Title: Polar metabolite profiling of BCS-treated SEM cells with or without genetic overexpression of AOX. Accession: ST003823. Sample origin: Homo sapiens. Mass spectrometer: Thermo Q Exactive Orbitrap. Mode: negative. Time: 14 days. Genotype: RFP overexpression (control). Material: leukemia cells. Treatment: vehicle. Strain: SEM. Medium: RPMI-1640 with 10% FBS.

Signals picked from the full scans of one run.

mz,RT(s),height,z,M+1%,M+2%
94.980,167,2.1e6,-,-,-
161.989,167,1.5e6,-,-,-
170.001,169,8.9e6,1,8,34
94.980,173,2.2e6,-,-,-
149.997,176,3.4e6,1,3,5
150.990,176,2.1e6,1,9,-
121.029,176,1.7e6,-,-,-
161.989,176,1.7e6,1,8,-
446.971,178,1.7e7,1,19,-
223.985,178,1.7e6,-,-,-
193.008,179,1.0e7,1,10,-
164.989,179,5.7e6,-,-,-
138.020,179,2.4e6,-,-,-
150.002,179,1.4e6,-,-,-
178.992,181,7.3e7,1,8,5
148.994,181,4.4e7,-,-,-
169.992,181,1.1e7,-,-,-
120.999,181,1.0e7,-,-,-
94.980,181,2.2e6,-,-,-
147.020,182,2.6e6,-,-,-
91.022,182,2.5e6,-,-,-
222.982,188,2.0e7,-,-,-
91.022,190,2.9e6,-,-,-
126.968,194,1.8e6,-,-,-
147.020,196,2.2e6,-,-,-
122.991,197,2.0e6,-,-,-
138.020,199,2.1e6,-,-,-
410.960,200,9.3e6,1,15,8
381.970,200,1.9e6,-,-,-
458.909,201,1.9e7,-,-,-
460.904,201,3.0e6,-,-,-
126.968,202,3.8e6,-,-,-
147.020,202,2.4e6,-,-,-
319.969,202,2.2e6,1,12,-
124.991,203,2.3e6,-,-,-
94.980,206,2.1e6,-,-,-
126.968,208,6.4e6,-,-,-
138.020,208,2.3e6,-,-,-
459.912,209,3.2e6,-,-,-
124.994,209,2.4e6,-,-,-
